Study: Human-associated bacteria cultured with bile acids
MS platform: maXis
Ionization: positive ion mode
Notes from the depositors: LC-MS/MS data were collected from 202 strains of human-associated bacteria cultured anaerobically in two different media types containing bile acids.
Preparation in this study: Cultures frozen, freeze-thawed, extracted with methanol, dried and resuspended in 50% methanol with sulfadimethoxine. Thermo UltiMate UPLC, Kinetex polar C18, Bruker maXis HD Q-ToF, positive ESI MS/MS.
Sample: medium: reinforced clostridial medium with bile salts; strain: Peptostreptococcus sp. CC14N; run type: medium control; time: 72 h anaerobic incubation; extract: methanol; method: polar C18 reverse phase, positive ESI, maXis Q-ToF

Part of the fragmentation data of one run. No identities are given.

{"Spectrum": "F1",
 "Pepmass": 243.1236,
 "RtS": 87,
 "peaks": [[226.1517, 23], [225.1487, 80], [198.1551, 10], [197.1519, 59], [180.1264, 14], [170.0865, 8], [169.0811, 8], [153.1318, 8], [152.1294, 28], [141.0866, 83], [132.0833, 11], [129.0867, 27], [114.0242, 12], [113.0894, 60], [113.0168, 22], [112.0596, 23], [110.0560, 8], [87.0804, 13], [86.0760, 100], [85.0183, 26], [84.0613, 77], [84.0239, 10]]}

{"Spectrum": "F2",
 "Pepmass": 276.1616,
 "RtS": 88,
 "peaks": [[260.1391, 13], [259.1331, 71], [232.1449, 11], [231.1373, 30], [214.1136, 8], [203.0727, 8], [186.1146, 44], [175.0740, 67], [156.0623, 8], [155.0664, 7], [146.0496, 8], [143.1034, 11], [130.0478, 13], [129.0866, 10], [121.0663, 20], [120.0646, 100], [112.0610, 16], [110.0535, 12], [91.0345, 49], [86.0772, 16], [86.0418, 11], [84.0616, 37]]}

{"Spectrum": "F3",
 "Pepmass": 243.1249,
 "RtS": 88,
 "peaks": [[226.1495, 12], [225.1481, 100], [197.1518, 38], [180.1255, 7], [169.0875, 7], [152.1278, 17], [143.1026, 15], [142.0916, 13], [141.0867, 69], [132.0853, 20], [130.0715, 8], [129.0838, 8], [120.0645, 8], [114.0248, 10], [113.0894, 44], [112.0571, 14], [110.0551, 11], [96.0610, 6], [86.0764, 56], [85.0201, 12], [84.0613, 64], [84.0244, 30]]}

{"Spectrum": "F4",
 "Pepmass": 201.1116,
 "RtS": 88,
 "peaks": [[185.0897, 13], [175.1046, 27], [166.0728, 11], [162.0631, 11], [156.0866, 17], [141.0891, 19], [128.0887, 38], [126.0713, 15], [122.0302, 11], [114.0756, 21], [114.0211, 22], [108.0635, 20], [106.9732, 15], [100.0039, 17], [98.0444, 16], [96.9923, 12], [86.0766, 100], [85.0191, 10], [84.9418, 13], [84.0614, 16], [84.0252, 18], [82.0464, 18]]}

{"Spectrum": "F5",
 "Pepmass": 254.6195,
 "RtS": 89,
 "peaks": [[236.0626, 13], [227.0987, 19], [210.1125, 18], [200.0779, 14], [195.1011, 32], [181.0856, 12], [175.1106, 16], [169.1195, 18], [166.0448, 13], [156.0614, 15], [143.1011, 15], [141.0485, 24], [129.0866, 24], [120.0626, 41], [113.0546, 16], [110.0533, 100], [103.0396, 11], [102.9520, 12], [85.0091, 14], [84.0601, 22], [84.0240, 30], [80.0302, 19]]}

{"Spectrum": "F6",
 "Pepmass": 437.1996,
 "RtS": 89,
 "peaks": [[405.1620, 9], [357.1452, 4], [280.1121, 6], [227.0876, 4], [208.1032, 5], [207.0996, 24], [204.0965, 6], [203.0906, 100], [185.0752, 5], [171.0646, 4], [166.0705, 3], [137.0638, 5], [136.0603, 76], [86.0772, 4]]}

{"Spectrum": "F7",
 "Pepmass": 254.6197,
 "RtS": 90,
 "peaks": [[227.1011, 31], [223.1471, 7], [209.0870, 5], [197.1160, 5], [195.1005, 12], [166.0466, 8], [157.0876, 9], [156.0611, 12], [151.0701, 6], [141.0867, 6], [138.0521, 8], [129.0862, 17], [126.0376, 5], [120.0636, 14], [112.0676, 9], [111.0540, 8], [110.0537, 100], [95.0413, 5], [93.0260, 8], [86.0766, 27], [84.0597, 16], [84.0247, 33]]}

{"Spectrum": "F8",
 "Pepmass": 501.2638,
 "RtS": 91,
 "peaks": [[317.1368, 13], [300.1112, 20], [284.0899, 11], [283.0845, 36], [282.1017, 9], [279.1233, 8], [241.0729, 35], [240.0870, 9], [228.1212, 9], [216.1109, 7], [212.0901, 9], [204.0942, 13], [203.0909, 100], [195.0641, 8], [187.0974, 9], [185.1175, 26], [158.1228, 11], [157.1181, 59], [129.0854, 8], [86.0760, 40], [86.0418, 7], [84.0609, 7]]}

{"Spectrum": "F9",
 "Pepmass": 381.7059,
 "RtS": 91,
 "peaks": [[368.2034, 8], [349.1331, 8], [343.2256, 11], [301.1151, 8], [297.1354, 13], [268.1188, 8], [240.1258, 8], [239.1385, 15], [239.1012, 15], [216.1300, 10], [215.1270, 28], [181.0844, 28], [173.0786, 8], [156.0628, 10], [147.0316, 9], [137.0649, 15], [136.0592, 100], [129.0856, 44], [119.0313, 12], [110.0534, 8], [91.0356, 9], [84.0602, 11]]}

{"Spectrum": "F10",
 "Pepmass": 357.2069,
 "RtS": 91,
 "peaks": [[247.1197, 10], [244.1194, 25], [240.1244, 12], [189.0779, 18], [187.0952, 11], [183.1354, 16], [183.0993, 16], [175.1043, 9], [169.0816, 8], [155.1424, 7], [147.0602, 12], [143.1042, 10], [139.0707, 9], [136.0589, 11], [130.0895, 15], [130.0344, 12], [129.0859, 100], [127.0701, 7], [86.0765, 60], [86.0412, 11], [84.0618, 38], [84.0256, 31]]}

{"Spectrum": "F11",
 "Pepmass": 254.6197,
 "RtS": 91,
 "peaks": [[251.1389, 5], [228.1011, 4], [227.1040, 28], [210.1104, 6], [209.0875, 8], [195.1033, 4], [181.0981, 6], [166.0466, 3], [157.0931, 3], [156.0643, 4], [143.1007, 9], [141.0506, 7], [123.0625, 4], [120.0653, 7], [111.0592, 7], [110.0533, 100], [96.0242, 4], [93.0260, 6], [86.0769, 27], [84.0598, 8], [84.0246, 38], [83.0400, 6]]}

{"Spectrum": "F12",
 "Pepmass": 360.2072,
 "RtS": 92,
 "peaks": [[247.1163, 13], [215.1249, 7], [214.1499, 6], [213.1487, 8], [212.0489, 6], [202.0557, 5], [189.0738, 15], [185.1507, 37], [185.0435, 14], [183.1374, 21], [148.0454, 18], [143.1004, 6], [133.0451, 9], [132.0860, 6], [130.0886, 7], [129.0852, 25], [102.0353, 6], [87.0810, 9], [86.0768, 100], [86.0393, 12], [84.0611, 19], [84.0246, 13]]}

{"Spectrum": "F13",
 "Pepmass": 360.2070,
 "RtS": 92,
 "peaks": [[261.1396, 10], [255.1436, 6], [247.1203, 18], [219.1024, 6], [213.1489, 12], [185.1531, 68], [185.0406, 8], [183.1407, 11], [183.0986, 7], [149.0507, 9], [148.0434, 20], [147.0614, 8], [130.0907, 7], [130.0325, 14], [129.0878, 22], [115.0317, 7], [110.0545, 10], [102.0379, 7], [87.0801, 8], [86.0767, 100], [84.0609, 10], [84.0234, 10]]}

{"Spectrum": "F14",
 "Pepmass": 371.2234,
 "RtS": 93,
 "peaks": [[371.2216, 96], [314.1714, 12], [237.1048, 14], [221.1237, 12], [197.1167, 100], [185.0819, 19], [173.0775, 30], [169.1203, 29], [155.0683, 26], [147.0985, 96], [136.0605, 14], [131.0605, 13], [130.0710, 79], [130.0328, 13], [129.0848, 62], [129.0506, 49], [127.0691, 22], [120.0635, 12], [110.0523, 37], [86.0767, 31], [84.0610, 59], [84.0235, 46]]}

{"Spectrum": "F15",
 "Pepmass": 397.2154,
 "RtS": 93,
 "peaks": [[311.1536, 25], [227.1023, 18], [219.1049, 11], [212.0906, 11], [200.0771, 13], [197.0880, 10], [182.0685, 13], [171.0601, 10], [169.1191, 10], [162.0790, 10], [156.0602, 25], [152.0550, 10], [143.1013, 17], [136.0221, 10], [127.0711, 20], [127.0213, 10], [110.0537, 100], [100.0020, 12], [88.0205, 10], [86.0769, 16], [86.0425, 11], [84.0615, 14]]}

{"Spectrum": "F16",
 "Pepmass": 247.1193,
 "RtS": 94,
 "peaks": [[228.0919, 6], [224.0753, 6], [201.1088, 17], [189.1090, 7], [187.1179, 5], [186.1018, 11], [155.1026, 9], [143.1002, 10], [133.0921, 5], [132.0849, 38], [130.0487, 6], [127.0721, 7], [116.0531, 34], [115.0409, 5], [112.0695, 10], [110.0784, 5], [110.0541, 13], [104.0365, 13], [99.0417, 6], [87.0373, 21], [86.0767, 100], [84.0617, 14]]}

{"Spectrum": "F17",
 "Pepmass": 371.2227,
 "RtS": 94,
 "peaks": [[371.2234, 70], [198.1202, 13], [197.1158, 100], [182.0944, 11], [175.1032, 10], [171.1367, 13], [171.0601, 10], [163.0931, 12], [154.0341, 12], [147.0999, 40], [143.1037, 15], [141.0874, 12], [136.0588, 24], [130.0692, 79], [129.0854, 38], [129.0489, 34], [120.0617, 12], [110.0530, 32], [86.0774, 51], [86.0403, 12], [84.0605, 44], [84.0253, 41]]}

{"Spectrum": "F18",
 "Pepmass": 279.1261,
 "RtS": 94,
 "peaks": [[260.1348, 6], [235.0672, 10], [232.1512, 3], [193.0855, 4], [191.0734, 5], [158.0132, 4], [157.0947, 6], [143.0653, 7], [137.0627, 10], [136.0596, 100], [130.0717, 3], [129.0851, 18], [120.0629, 10], [120.0378, 6], [119.0306, 22], [117.0543, 4], [116.0532, 30], [110.0541, 8], [91.0352, 23], [86.0771, 13], [86.0416, 6], [84.0614, 17]]}

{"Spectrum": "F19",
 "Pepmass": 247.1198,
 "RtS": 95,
 "peaks": [[236.0090, 7], [202.1123, 6], [195.0809, 5], [183.1045, 5], [182.0646, 7], [155.0996, 8], [136.0571, 9], [133.0886, 6], [132.0878, 27], [130.0480, 7], [129.0860, 7], [122.0424, 6], [120.0665, 7], [116.0529, 36], [115.0375, 12], [113.0946, 6], [110.0556, 15], [104.0357, 9], [103.0345, 8], [87.0804, 8], [86.0763, 100], [84.0254, 7]]}

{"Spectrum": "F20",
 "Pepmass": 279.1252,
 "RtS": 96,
 "peaks": [[137.0632, 7], [136.0599, 100], [129.0856, 4], [119.0327, 13], [116.0533, 27], [112.0033, 3], [91.0349, 14], [84.0606, 4]]}

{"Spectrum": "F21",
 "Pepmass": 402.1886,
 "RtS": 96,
 "peaks": [[373.1654, 56], [245.0669, 31], [240.1283, 43], [235.0828, 64], [230.1384, 40], [221.1181, 52], [215.1271, 28], [201.1100, 26], [185.0779, 35], [173.0786, 78], [171.0604, 27], [167.0676, 39], [157.0816, 35], [155.0682, 36], [148.0440, 75], [130.0335, 33], [129.0850, 55], [110.0535, 33], [102.0361, 39], [101.0894, 29], [84.0613, 100], [84.0243, 36]]}

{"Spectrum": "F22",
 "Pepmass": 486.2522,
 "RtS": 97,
 "peaks": [[373.1620, 8], [274.1381, 7], [245.1031, 100], [226.1091, 9], [225.1106, 16], [201.1120, 9], [197.1147, 9], [187.0966, 32], [185.0832, 7], [158.0783, 9], [148.0464, 10], [131.1033, 22], [130.0339, 7], [129.0851, 15], [127.0670, 11], [116.0552, 7], [112.0692, 8], [102.0360, 7], [101.0906, 7], [86.0767, 27], [86.0397, 13], [84.0636, 7]]}

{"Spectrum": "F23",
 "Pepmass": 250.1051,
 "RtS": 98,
 "peaks": [[236.9624, 17], [231.0873, 14], [226.1087, 16], [206.8436, 14], [193.0894, 13], [188.0615, 21], [181.0336, 14], [176.0684, 19], [141.0863, 15], [135.0648, 16], [129.0856, 13], [120.0624, 19], [120.0311, 17], [116.0490, 17], [110.0562, 25], [100.0779, 15], [97.9712, 13], [93.0270, 16], [87.0783, 13], [87.0391, 15], [86.0764, 100], [84.0616, 48]]}

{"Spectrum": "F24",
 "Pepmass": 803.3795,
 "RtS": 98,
 "peaks": [[803.3861, 100], [801.3624, 13], [771.3681, 14], [762.4092, 17], [620.2075, 13], [603.2944, 11], [570.3198, 17], [545.1213, 13], [521.1799, 12], [473.2411, 32], [472.2372, 62], [454.2253, 16], [438.9911, 11], [430.1643, 15], [374.1178, 11], [373.1710, 20], [357.1432, 11], [332.1413, 32], [204.2102, 12], [147.0554, 12], [84.0606, 29], [83.0390, 15]]}

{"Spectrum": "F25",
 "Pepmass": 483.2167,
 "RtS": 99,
 "peaks": [[481.1929, 15], [396.1892, 8], [354.1223, 14], [347.1873, 8], [336.1477, 11], [297.1041, 8], [268.1324, 7], [253.1435, 10], [245.1022, 100], [242.1393, 9], [225.1147, 11], [214.1359, 8], [214.1078, 7], [211.0979, 8], [209.0811, 9], [208.0915, 7], [155.0649, 9], [148.0444, 16], [131.1022, 16], [102.0353, 8], [86.0753, 10], [84.0628, 7]]}

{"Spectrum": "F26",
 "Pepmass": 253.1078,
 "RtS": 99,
 "peaks": [[223.1467, 4], [195.1009, 8], [166.0709, 17], [162.0760, 6], [158.0073, 4], [156.0583, 8], [144.0672, 7], [136.0586, 5], [131.0323, 6], [129.0824, 6], [121.0673, 7], [120.0643, 100], [112.0048, 4], [110.0526, 39], [98.9564, 6], [86.0777, 7], [85.0643, 5], [84.9418, 5], [84.0603, 17], [84.0250, 19], [83.0378, 6], [82.0370, 7]]}

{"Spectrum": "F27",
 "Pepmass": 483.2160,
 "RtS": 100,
 "peaks": [[462.2404, 6], [434.1518, 6], [384.1637, 6], [354.1301, 22], [336.1532, 5], [332.1406, 13], [267.0894, 7], [245.1026, 100], [242.1402, 8], [235.0812, 10], [230.1297, 6], [217.0703, 7], [210.0721, 7], [185.0798, 11], [155.0656, 5], [148.0448, 9], [145.0413, 6], [141.0857, 8], [131.0995, 15], [130.0346, 12], [127.0724, 11], [86.0761, 16]]}

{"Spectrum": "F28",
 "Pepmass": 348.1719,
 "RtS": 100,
 "peaks": [[339.1355, 48], [322.1266, 10], [321.1268, 26], [304.1019, 10], [303.1136, 10], [291.1104, 28], [267.1219, 11], [253.1155, 11], [252.0994, 54], [244.1158, 25], [239.0862, 10], [235.0693, 22], [227.0900, 18], [207.0722, 9], [156.0614, 18], [147.0608, 10], [130.0323, 27], [129.0865, 14], [110.0530, 100], [86.0766, 35], [84.0610, 15], [84.0252, 12]]}

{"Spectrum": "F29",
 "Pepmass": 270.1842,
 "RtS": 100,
 "peaks": [[270.1826, 15], [212.1334, 15], [211.1324, 100], [192.0578, 5], [184.1440, 5], [183.1360, 55], [166.1064, 15], [165.1263, 8], [155.0701, 5], [141.0866, 13], [136.0526, 9], [129.0863, 16], [120.0659, 7], [116.0549, 9], [112.0698, 6], [107.0329, 5], [99.0435, 7], [98.0426, 32], [86.0777, 10], [85.0212, 7], [84.0603, 13], [84.0235, 8]]}

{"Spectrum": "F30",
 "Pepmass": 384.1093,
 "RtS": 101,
 "peaks": [[286.1430, 5], [253.0675, 12], [252.0628, 100], [234.0510, 8], [221.1183, 4], [215.1299, 15], [206.0536, 7], [192.0353, 11], [188.0431, 14], [186.0780, 4], [171.0645, 6], [162.0651, 11], [155.0675, 5], [141.0874, 4], [136.0597, 33], [129.0862, 14], [127.0676, 5], [119.0324, 5], [110.0531, 5], [91.0340, 5], [86.0786, 5], [84.0613, 8]]}

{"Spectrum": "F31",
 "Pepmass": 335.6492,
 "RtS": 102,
 "peaks": [[229.1228, 20], [219.1210, 35], [198.1102, 23], [190.0445, 21], [187.1305, 31], [187.0958, 24], [186.1122, 19], [179.1045, 24], [177.0900, 21], [171.0668, 25], [169.0792, 20], [163.0603, 19], [136.0616, 33], [132.0641, 20], [130.0316, 27], [129.0849, 19], [127.0676, 21], [120.0654, 25], [102.0350, 21], [86.0764, 24], [84.0620, 20], [84.0242, 100]]}

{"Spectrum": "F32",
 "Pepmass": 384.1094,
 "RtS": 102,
 "peaks": [[286.1398, 6], [253.0691, 7], [252.0622, 100], [244.1213, 6], [240.1279, 6], [234.0526, 16], [216.0428, 9], [215.1284, 22], [206.0565, 16], [198.1106, 8], [192.0400, 23], [188.0428, 11], [171.0621, 10], [162.0645, 29], [143.0647, 11], [136.0581, 28], [129.0855, 19], [120.0638, 13], [110.0539, 6], [86.0763, 9], [84.0607, 13], [84.0245, 12]]}

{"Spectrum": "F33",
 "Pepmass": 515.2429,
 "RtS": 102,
 "peaks": [[470.1472, 7], [390.1745, 6], [387.0565, 6], [338.1742, 6], [311.1554, 7], [303.1313, 30], [302.1260, 100], [284.1078, 7], [244.1187, 7], [205.0656, 7], [187.0990, 13], [186.1111, 29], [169.0844, 12], [156.0651, 9], [155.0670, 24], [141.0861, 14], [136.0635, 11], [130.0351, 6], [129.0848, 9], [127.0715, 23], [87.0406, 6], [86.0765, 11]]}

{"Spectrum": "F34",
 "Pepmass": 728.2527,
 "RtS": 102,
 "peaks": [[728.2518, 25], [679.7687, 35], [679.2693, 21], [630.7758, 24], [575.7118, 19], [494.6795, 18], [445.2417, 18], [444.2410, 18], [430.1672, 14], [332.1555, 14], [331.1539, 18], [263.0944, 24], [262.0928, 100], [246.0648, 15], [245.0694, 17], [244.0823, 16], [216.1227, 14], [147.0604, 91], [130.0334, 30], [129.0838, 21], [101.0530, 14], [84.0254, 27]]}

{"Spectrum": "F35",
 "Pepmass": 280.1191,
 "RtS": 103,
 "peaks": [[221.0802, 4], [200.0596, 20], [182.0459, 3], [175.0731, 7], [172.0621, 5], [158.0114, 12], [137.0628, 9], [136.0598, 100], [131.0322, 4], [130.0153, 4], [120.0638, 12], [119.0322, 23], [117.0581, 4], [116.0531, 28], [112.0040, 9], [110.0522, 4], [91.0351, 30], [86.0757, 3], [84.0610, 7]]}

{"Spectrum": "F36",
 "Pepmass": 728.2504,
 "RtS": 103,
 "peaks": [[699.3354, 14], [679.7614, 23], [679.2634, 41], [663.7391, 14], [613.2051, 17], [606.7167, 20], [606.2217, 22], [557.2208, 29], [539.7119, 15], [444.2429, 41], [422.2126, 17], [385.2097, 29], [331.1510, 40], [263.0950, 19], [262.0927, 100], [245.0665, 36], [244.0858, 22], [227.0566, 14], [147.0602, 69], [130.0365, 49], [129.0853, 23], [86.0765, 17]]}

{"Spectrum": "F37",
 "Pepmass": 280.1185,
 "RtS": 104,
 "peaks": [[246.0648, 7], [201.0619, 5], [200.0597, 25], [182.0481, 6], [175.0720, 16], [172.0617, 5], [158.0109, 12], [137.0619, 11], [136.0598, 100], [131.0346, 10], [130.0500, 5], [129.0851, 4], [120.0637, 10], [119.0322, 15], [117.0595, 4], [116.0528, 33], [112.0054, 8], [110.0542, 7], [91.0353, 32], [87.0348, 5], [86.0774, 6], [84.0614, 4]]}

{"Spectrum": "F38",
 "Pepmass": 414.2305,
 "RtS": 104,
 "peaks": [[414.2305, 12], [340.2065, 9], [311.1743, 12], [286.1429, 20], [260.1493, 10], [244.1258, 9], [231.1156, 11], [187.0916, 27], [185.1533, 11], [156.0671, 11], [155.0671, 100], [147.0602, 30], [143.1015, 29], [143.0683, 12], [136.0607, 19], [130.0347, 22], [129.0839, 16], [128.0696, 13], [127.0708, 36], [112.0707, 16], [86.0781, 38], [84.0610, 15]]}

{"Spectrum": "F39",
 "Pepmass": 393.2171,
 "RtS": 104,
 "peaks": [[375.2117, 34], [357.1909, 51], [355.1793, 21], [309.1705, 62], [270.1382, 16], [250.1158, 19], [230.1285, 100], [225.0775, 31], [214.0947, 33], [212.1169, 46], [196.1189, 18], [196.0823, 39], [186.1031, 16], [171.0649, 16], [164.0943, 28], [129.0862, 35], [128.0905, 18], [120.0644, 16], [110.0517, 40], [86.0775, 21], [86.0393, 19], [84.0607, 31]]}

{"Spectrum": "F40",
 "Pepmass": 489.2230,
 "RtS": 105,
 "peaks": [[449.6906, 26], [373.1704, 35], [299.1268, 23], [268.1212, 27], [262.1249, 25], [245.1035, 71], [245.0678, 31], [243.1220, 23], [226.1103, 33], [225.1115, 35], [203.0906, 100], [199.0574, 25], [187.0523, 22], [185.0808, 36], [171.0636, 24], [168.0515, 36], [155.0694, 31], [130.0331, 28], [127.0702, 23], [102.0379, 40], [86.0752, 44], [84.0254, 52]]}

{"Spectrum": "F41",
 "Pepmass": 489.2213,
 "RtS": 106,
 "peaks": [[390.1946, 18], [373.1694, 35], [372.1828, 26], [358.1631, 19], [357.1824, 16], [285.1552, 16], [262.1298, 41], [245.1038, 49], [245.0641, 34], [241.0718, 18], [231.0859, 35], [217.0695, 19], [203.0901, 100], [185.0798, 28], [181.0473, 16], [168.0492, 16], [140.0566, 56], [129.0860, 44], [124.0229, 16], [86.0766, 33], [84.0624, 16], [84.0245, 34]]}

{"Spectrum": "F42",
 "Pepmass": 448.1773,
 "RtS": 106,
 "peaks": [[331.2088, 22], [330.2038, 65], [295.1752, 25], [285.0717, 19], [262.0947, 19], [257.0888, 17], [245.0707, 16], [227.1261, 39], [226.0745, 18], [217.1138, 25], [170.0470, 33], [164.0671, 14], [160.0819, 20], [159.0763, 100], [147.0594, 21], [143.1059, 25], [132.0675, 14], [130.0483, 60], [129.0842, 22], [114.0735, 21], [88.0196, 27], [86.0776, 22]]}

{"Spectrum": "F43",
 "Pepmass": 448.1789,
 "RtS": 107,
 "peaks": [[330.2069, 69], [286.0843, 11], [285.0756, 17], [232.1133, 12], [227.1287, 24], [202.0700, 11], [201.1112, 14], [187.0952, 13], [175.1061, 12], [170.0447, 40], [160.0789, 13], [159.0769, 100], [147.0603, 14], [143.1036, 11], [132.0632, 38], [130.0463, 27], [130.0325, 34], [129.0851, 17], [120.0651, 10], [112.0590, 22], [110.0516, 10], [86.0397, 10]]}

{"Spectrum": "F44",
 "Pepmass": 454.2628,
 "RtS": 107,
 "peaks": [[454.2655, 10], [377.7038, 10], [318.1868, 10], [289.1175, 10], [275.1334, 12], [244.1198, 15], [240.1286, 11], [235.0720, 10], [227.1088, 11], [227.0589, 13], [226.1211, 9], [216.1302, 21], [215.1274, 100], [212.0906, 9], [187.0910, 11], [186.1095, 13], [169.1185, 10], [152.0343, 10], [136.0583, 11], [129.0861, 37], [127.0749, 13], [84.0611, 25]]}

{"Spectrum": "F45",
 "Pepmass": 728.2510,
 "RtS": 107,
 "peaks": [[728.2592, 19], [679.7675, 19], [679.2534, 27], [670.7440, 15], [654.2809, 12], [653.2170, 11], [630.7814, 13], [630.2620, 22], [621.7579, 17], [597.2197, 11], [444.2408, 33], [435.1982, 12], [385.1995, 14], [373.1310, 15], [331.1551, 22], [263.0977, 16], [262.0934, 100], [185.0401, 12], [148.0626, 16], [147.0601, 62], [130.0341, 40], [129.0858, 19]]}

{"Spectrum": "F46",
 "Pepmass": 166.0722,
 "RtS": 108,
 "peaks": [[125.9751, 5], [123.0271, 3], [121.0678, 11], [120.0629, 100], [119.0289, 3], [116.9476, 5], [110.9542, 3], [109.9717, 3], [105.0280, 5], [103.0359, 82], [102.9514, 6], [95.0322, 4], [94.0288, 3], [94.0103, 5], [93.0516, 7], [91.0353, 14], [84.9402, 44], [79.0321, 6]]}

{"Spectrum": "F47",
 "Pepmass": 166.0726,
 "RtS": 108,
 "peaks": [[125.0624, 3], [121.0668, 14], [120.0633, 100], [119.0606, 6], [116.9491, 3], [104.0391, 9], [103.0357, 89], [102.9528, 5], [93.0498, 10], [91.0342, 11], [84.9399, 56], [77.0189, 15]]}

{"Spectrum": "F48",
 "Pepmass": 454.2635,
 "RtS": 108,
 "peaks": [[451.2494, 7], [343.1973, 5], [339.1852, 9], [338.1830, 8], [331.2141, 10], [309.1818, 6], [244.0980, 5], [240.1230, 15], [229.1267, 5], [222.1105, 8], [216.1324, 10], [215.1280, 100], [187.0974, 9], [186.1115, 5], [169.1197, 10], [147.0654, 8], [129.0855, 44], [112.0632, 7], [106.9837, 5], [86.0782, 11], [84.0612, 14], [84.0279, 5]]}

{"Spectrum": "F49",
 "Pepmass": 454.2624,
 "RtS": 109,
 "peaks": [[406.1695, 6], [331.2083, 6], [327.1413, 8], [284.1078, 7], [275.1271, 10], [244.1178, 19], [240.1217, 15], [226.1098, 10], [216.1315, 11], [215.1267, 100], [213.1168, 6], [209.0767, 6], [195.0629, 9], [193.0555, 6], [187.0927, 14], [172.0625, 6], [169.1205, 7], [155.0677, 11], [130.0865, 11], [129.0861, 32], [120.0625, 7], [84.0613, 23]]}

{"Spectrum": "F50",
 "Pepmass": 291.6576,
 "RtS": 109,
 "peaks": [[260.1404, 22], [255.1004, 12], [244.1531, 27], [240.1245, 30], [215.1281, 57], [181.1175, 10], [171.0969, 11], [156.0600, 11], [143.1018, 28], [132.0841, 11], [131.0652, 13], [129.0858, 100], [129.0485, 16], [127.0704, 11], [120.0634, 11], [118.0666, 14], [110.0519, 25], [86.0770, 37], [86.0425, 11], [85.0282, 11], [84.0615, 49], [84.0243, 73]]}

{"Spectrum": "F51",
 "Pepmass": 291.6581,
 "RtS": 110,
 "peaks": [[240.1231, 66], [240.0880, 12], [230.1315, 11], [225.1117, 13], [223.1121, 12], [222.1151, 21], [215.1280, 65], [204.1245, 10], [185.0840, 16], [143.1042, 12], [132.0859, 16], [131.0641, 20], [130.0899, 12], [129.0856, 100], [120.0645, 16], [113.0544, 12], [110.0535, 15], [104.0325, 11], [101.0511, 18], [86.0775, 38], [84.0615, 34], [84.0245, 67]]}

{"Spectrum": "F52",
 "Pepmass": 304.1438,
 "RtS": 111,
 "peaks": [[287.1417, 8], [246.1286, 8], [245.1195, 64], [217.1229, 39], [215.9681, 8], [197.0885, 10], [189.1076, 9], [185.1491, 16], [183.9965, 7], [159.0988, 33], [145.0467, 24], [143.0997, 9], [136.0629, 9], [132.0851, 35], [130.0517, 9], [129.0853, 16], [127.0346, 15], [120.0657, 12], [98.0415, 21], [86.0769, 100], [85.0194, 7], [84.0608, 21]]}

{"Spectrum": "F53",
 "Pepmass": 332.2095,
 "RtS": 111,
 "peaks": [[228.1145, 8], [213.1476, 8], [200.1715, 7], [199.1698, 13], [187.1294, 6], [185.1503, 24], [169.0829, 6], [166.0355, 10], [166.0182, 6], [155.0668, 8], [143.0708, 6], [138.0759, 11], [132.0835, 7], [130.0339, 6], [129.0487, 7], [120.0635, 7], [110.0542, 16], [102.0362, 7], [89.0526, 9], [86.0769, 100], [84.0599, 25], [84.0246, 20]]}

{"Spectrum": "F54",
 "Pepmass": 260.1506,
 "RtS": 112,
 "peaks": [[225.0606, 5], [221.0199, 6], [194.1141, 6], [189.1131, 13], [183.1438, 6], [173.9806, 6], [162.0366, 6], [147.0973, 7], [144.1058, 11], [143.1056, 48], [140.0646, 12], [136.0968, 7], [132.0856, 58], [130.0712, 7], [128.0234, 6], [121.0682, 6], [110.0536, 21], [101.0515, 8], [87.0784, 15], [86.0764, 100], [84.0614, 34], [84.0264, 15]]}

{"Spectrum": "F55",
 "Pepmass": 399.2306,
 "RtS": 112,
 "peaks": [[399.2334, 100], [341.1754, 14], [339.2064, 13], [315.1277, 18], [271.1671, 19], [269.1159, 19], [197.1169, 66], [187.0986, 19], [175.1049, 29], [171.0643, 16], [169.0803, 17], [158.0791, 43], [155.0677, 30], [141.0878, 13], [136.0616, 16], [130.0908, 16], [127.0703, 45], [120.0637, 12], [116.0538, 37], [110.0509, 17], [86.0775, 22], [84.0608, 16]]}

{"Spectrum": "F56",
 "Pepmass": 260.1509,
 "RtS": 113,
 "peaks": [[244.1437, 4], [243.1161, 4], [235.1090, 4], [223.1433, 5], [214.0894, 5], [189.1137, 12], [159.0139, 4], [147.0980, 8], [143.1019, 16], [140.0664, 3], [132.0855, 51], [130.0344, 7], [129.0857, 10], [129.0484, 11], [120.0629, 4], [111.0401, 4], [110.0537, 15], [101.0526, 5], [93.0265, 5], [87.0795, 7], [86.0763, 100], [84.0615, 12]]}

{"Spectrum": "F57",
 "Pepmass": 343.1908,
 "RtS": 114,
 "peaks": [[343.1870, 8], [286.1652, 13], [244.1536, 15], [230.1040, 16], [204.0905, 8], [183.1016, 8], [175.1103, 12], [173.0776, 18], [169.0499, 8], [155.0666, 90], [143.1018, 10], [141.0531, 8], [130.0663, 10], [129.0846, 18], [128.0675, 9], [127.0706, 100], [120.0656, 13], [110.0793, 8], [110.0537, 18], [104.0363, 11], [84.0602, 19], [84.0254, 12]]}

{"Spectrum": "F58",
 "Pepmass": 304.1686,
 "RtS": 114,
 "peaks": [[304.1688, 25], [287.1407, 9], [246.1208, 16], [245.1194, 100], [244.1316, 4], [218.1210, 6], [217.1219, 48], [201.0997, 7], [200.0937, 24], [175.0734, 15], [172.0999, 9], [136.0609, 3], [132.0847, 3], [129.0874, 5], [120.0631, 21], [115.0684, 4], [112.0689, 4], [110.0534, 4], [98.0412, 19], [91.0351, 11], [86.0763, 18], [84.0618, 8]]}

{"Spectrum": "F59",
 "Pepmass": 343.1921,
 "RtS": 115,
 "peaks": [[251.1017, 13], [246.1424, 8], [226.1449, 8], [201.1132, 16], [183.1398, 11], [183.1005, 11], [173.0767, 10], [156.0598, 8], [155.0662, 81], [147.1008, 12], [143.1008, 7], [132.0637, 8], [129.0856, 28], [127.0706, 100], [120.0644, 13], [116.0591, 9], [112.0695, 10], [110.0544, 13], [102.0373, 11], [86.0765, 27], [84.0630, 9], [84.0235, 18]]}

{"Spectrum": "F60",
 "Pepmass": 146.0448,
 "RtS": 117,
 "peaks": [[146.0439, 9], [144.0650, 44], [143.0568, 21], [142.0532, 5], [128.0376, 6], [127.0355, 6], [126.0282, 5], [119.0509, 7], [118.0477, 69], [117.0410, 69], [116.0368, 6], [115.0366, 12], [103.0367, 6], [92.0386, 12], [91.0353, 100]]}

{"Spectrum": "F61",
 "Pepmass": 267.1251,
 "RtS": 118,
 "peaks": [[231.0114, 6], [211.1344, 21], [211.1099, 6], [188.0549, 11], [183.1366, 28], [177.0900, 6], [167.0777, 8], [166.0729, 51], [149.0439, 9], [146.0450, 9], [139.9901, 6], [136.0561, 11], [136.0402, 6], [131.0317, 6], [129.0873, 9], [121.0668, 6], [120.0640, 100], [118.0508, 7], [112.0520, 6], [110.0518, 7], [103.0340, 11], [84.0606, 9]]}

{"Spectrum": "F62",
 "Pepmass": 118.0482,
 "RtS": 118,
 "peaks": [[118.0480, 44], [115.0369, 10], [103.0366, 9], [92.0361, 7], [91.0348, 100], [90.0266, 18], [89.0187, 19], [78.9628, 4]]}

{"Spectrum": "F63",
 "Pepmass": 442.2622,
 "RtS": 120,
 "peaks": [[300.1112, 4], [284.1467, 5], [245.1022, 5], [235.1040, 4], [231.1114, 11], [230.1016, 100], [213.0773, 25], [197.1196, 7], [197.0929, 7], [185.1488, 7], [184.0926, 4], [183.1346, 8], [183.1051, 5], [173.0769, 5], [171.0685, 4], [146.0399, 4], [143.0677, 5], [133.0448, 22], [129.0849, 6], [127.0702, 4], [86.0770, 27], [84.0604, 8]]}
